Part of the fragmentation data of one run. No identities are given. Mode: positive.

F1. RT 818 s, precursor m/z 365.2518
strong (>30%): 81.068 95.085 107.086 109.100 121.101 149.130 163.146 287.235 305.245
medium (5-30%): 67.054 69.071 83.081 93.067 119.083 123.116 133.100 135.115 147.117 159.116 163.112 175.146 185.129 199.150 203.181 213.161 259.235 269.227 347.256

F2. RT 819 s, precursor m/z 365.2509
strong (>30%): 81.069 93.069 95.084 107.084 109.100 121.101 123.115 135.115 149.132 161.129 163.148 269.226 287.234 305.245
medium (5-30%): 69.069 83.084 119.084 133.100 137.132 147.114 159.113 177.161 189.161 199.146 203.172 213.159 259.242 270.226

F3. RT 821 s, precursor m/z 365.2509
strong (>30%): 81.069 93.069 95.085 107.084 109.101 121.100 123.116 135.116 147.114 149.131 163.148 269.225 287.236 305.247
medium (5-30%): 67.053 69.068 83.084 105.069 119.085 133.100 137.131 159.115 161.131 175.146 189.161 199.147 213.161 259.241

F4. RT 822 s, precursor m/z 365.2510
strong (>30%): 81.069 95.085 107.085 109.100 121.100 123.116 135.117 147.116 149.132 163.148 269.224 287.234
medium (5-30%): 67.054 69.069 83.084 93.069 105.070 119.084 133.101 137.132 161.131 175.148 189.163 199.146 203.178 213.161 259.239 305.245

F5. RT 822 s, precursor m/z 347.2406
strong (>30%): 81.070 93.070 95.085 107.086 109.101 119.085 121.100 123.116 133.100 135.117 145.100 147.115 149.132 159.116 161.129 173.131 185.129 199.148 269.225 287.235
medium (5-30%): 69.069 79.052 149.095 163.148 175.146 187.145 213.163 227.175

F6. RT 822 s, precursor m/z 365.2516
strong (>30%): 81.069 95.085 107.085 109.100 121.100 123.116 135.117 149.131 161.132 163.147 269.226 287.235 305.246
medium (5-30%): 67.053 69.069 83.084 93.069 119.085 133.100 137.131 147.116 159.116 175.148 177.161 189.164 199.147 203.178 259.241

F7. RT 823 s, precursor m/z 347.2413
strong (>30%): 81.070 93.071 95.084 107.085 109.100 119.084 121.099 135.118 145.101 147.118 149.131 269.225 287.236
medium (5-30%): 69.068 83.085 105.072 123.117 131.083 133.100 137.096 137.131 149.095 159.114 161.132 163.148 175.143 213.162 270.227

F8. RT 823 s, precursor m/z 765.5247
strong (>30%): 365.267
medium (5-30%): 287.236 305.247 347.256 348.262 366.271
weak (<5%): 306.246

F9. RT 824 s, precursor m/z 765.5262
strong (>30%): 365.267
medium (5-30%): 287.236 305.248 347.256 348.263 366.270
weak (<5%): 306.249 367.277

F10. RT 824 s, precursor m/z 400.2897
strong (>30%): 95.085 109.101 149.132 163.147 269.224 287.235 305.247 347.259
medium (5-30%): 67.054 81.069 107.084 121.100 123.116 135.115 137.095 137.131 161.130 175.147 189.159 199.145 203.178 213.162 259.243 270.230 288.238 306.245 319.260 348.262

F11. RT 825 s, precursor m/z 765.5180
strong (>30%): 365.267
medium (5-30%): 287.234 305.247 347.255 348.259 366.269
weak (<5%): 367.274

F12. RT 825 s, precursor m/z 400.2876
strong (>30%): 81.069 95.085 109.099 149.133 269.224 287.235 305.246 347.258
medium (5-30%): 93.070 107.086 121.102 123.116 135.116 137.131 147.115 161.131 163.148 173.129 175.142 177.164 189.164 191.140 199.151 259.241 270.228 288.237 306.247 319.260

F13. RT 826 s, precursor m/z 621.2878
strong (>30%): 285.076 603.295
medium (5-30%): 81.068 121.101 283.057 284.070 286.079 301.230 585.252 603.372 604.297 605.271
weak (<5%): 201.158 205.213 533.327

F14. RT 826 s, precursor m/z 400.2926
strong (>30%): 81.069 95.085 109.100 121.101 123.116 135.116 149.131 163.146 189.161 259.242 269.223 287.237 288.240 305.244 347.255
medium (5-30%): 93.068 107.085 133.102 137.096 137.135 161.132 199.144 203.178 213.163 270.228 306.244 319.265 348.257

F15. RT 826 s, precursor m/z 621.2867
strong (>30%): 285.072
medium (5-30%): 81.068 163.141 283.063 284.062 286.082 287.090 301.210 319.224 372.014 547.545 601.212 603.288 604.301 605.296 605.408 619.292
weak (<5%): 163.078

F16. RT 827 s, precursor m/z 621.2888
strong (>30%): 283.055 285.076 621.293
medium (5-30%): 255.059 271.055 284.091 286.075 286.133 603.291 603.412 604.296 604.378
weak (<5%): 94.075 121.120 195.119 301.219 360.158 605.351

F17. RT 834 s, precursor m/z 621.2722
strong (>30%): 283.055 285.074 603.292
medium (5-30%): 81.070 109.101 185.128 187.150 283.211 284.063 286.083 287.081 301.215 317.299 319.283 585.257 604.296 605.301
weak (<5%): 321.268 557.311 619.430

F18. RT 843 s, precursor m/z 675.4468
strong (>30%): 301.219 303.225 319.225
medium (5-30%): 109.102 123.115 135.115 173.128 213.174 229.156 247.161 255.216 263.187 265.182 265.217 273.219 275.239 283.201 285.219 289.209 299.206 300.199 302.211 304.234 317.208 320.229 321.229 335.220 337.247

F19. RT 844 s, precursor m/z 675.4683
strong (>30%): 301.210 303.228 319.226
medium (5-30%): 110.114 145.099 159.112 175.145 185.132 193.121 255.215 257.233 267.205 271.208 273.219 283.208 284.207 285.216 299.201 302.228 304.247 317.210 318.212 320.219 321.236 335.220 337.248 417.267 675.476

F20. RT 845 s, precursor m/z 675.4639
strong (>30%): 301.212 303.230 319.227
medium (5-30%): 121.102 149.134 163.111 171.119 193.116 225.158 255.215 261.186 273.224 274.219 283.196 284.203 285.222 291.224 299.197 302.217 304.256 317.211 318.217 320.234 321.231 321.290 323.211 335.222 337.232

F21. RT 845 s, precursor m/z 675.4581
strong (>30%): 301.212 303.232 319.221
medium (5-30%): 81.071 95.093 115.072 161.133 179.120 187.150 233.160 245.193 255.210 257.218 261.180 265.204 267.214 283.203 283.264 285.219 291.236 299.190 300.236 302.218 317.213 320.224 321.242 337.229 639.470

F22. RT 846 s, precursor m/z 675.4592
strong (>30%): 301.214 303.231 319.226 320.225 675.469
medium (5-30%): 81.067 95.083 109.102 123.115 145.101 147.115 163.143 175.139 245.198 255.205 257.222 263.190 267.208 273.215 283.205 285.219 299.195 302.219 304.232 317.205 321.234 337.236 639.475

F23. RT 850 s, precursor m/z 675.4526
strong (>30%): 301.212 319.224
medium (5-30%): 95.082 121.087 145.099 159.108 161.136 171.110 175.145 185.128 187.148 199.146 255.209 257.222 263.198 273.219 275.229 276.233 283.199 291.228 302.213 303.229 304.236 320.227 321.235 322.257 337.233 639.504

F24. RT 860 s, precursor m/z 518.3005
strong (>30%): 104.105 184.074
medium (5-30%): 500.306
weak (<5%): 86.098 187.141

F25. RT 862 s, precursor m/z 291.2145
strong (>30%): 81.069 95.085 109.101
medium (5-30%): 67.056 69.069 79.053 82.074 91.053 93.069 96.088 97.100 105.068 107.086 109.060 119.085 121.101 123.118 133.105 135.116 147.114 149.088 149.135 161.129 163.145 175.144 189.160 245.226 273.225

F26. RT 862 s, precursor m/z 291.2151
strong (>30%): 81.068 93.069 95.085 107.084 109.100 149.130
medium (5-30%): 67.053 79.053 83.085 91.052 96.089 97.098 105.068 109.063 111.083 121.101 123.077 123.117 133.099 135.117 137.131 147.117 161.133 163.147 175.145 179.104 189.162 221.145

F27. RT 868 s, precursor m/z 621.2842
strong (>30%): 285.077 286.074 603.290
medium (5-30%): 81.068 121.099 147.111 203.136 255.205 257.229 271.062 273.218 281.134 283.064 284.095 301.223 303.228 319.227 375.843 563.202 604.290 604.369

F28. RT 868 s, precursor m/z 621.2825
strong (>30%): 285.073 621.286
medium (5-30%): 79.065 81.070 95.087 183.109 245.161 257.226 271.060 283.064 284.061 286.073 301.205 319.224 603.288 604.278 605.314
weak (<5%): 93.065 136.105 173.143 255.204 283.205 286.150 287.085 303.078 303.227 585.282 604.414

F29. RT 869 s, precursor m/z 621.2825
strong (>30%): 285.074
medium (5-30%): 271.058 283.060 284.060 286.080 301.215 585.287 603.284 604.315 605.296
weak (<5%): 159.107 191.142 193.132 256.194 283.233 284.738 287.079 396.202 605.366

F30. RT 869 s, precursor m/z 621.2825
strong (>30%): 285.074 603.288
medium (5-30%): 81.067 283.058 284.061 286.076 301.217 604.295 604.347
weak (<5%): 245.230 271.063 283.207 319.255 585.272

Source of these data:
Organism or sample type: Eremophila cryptothrix
Instrument: micrOTOF-Q II
Sample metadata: setting: eremean; material: leaf extract; phylogenetic clade: h11
Data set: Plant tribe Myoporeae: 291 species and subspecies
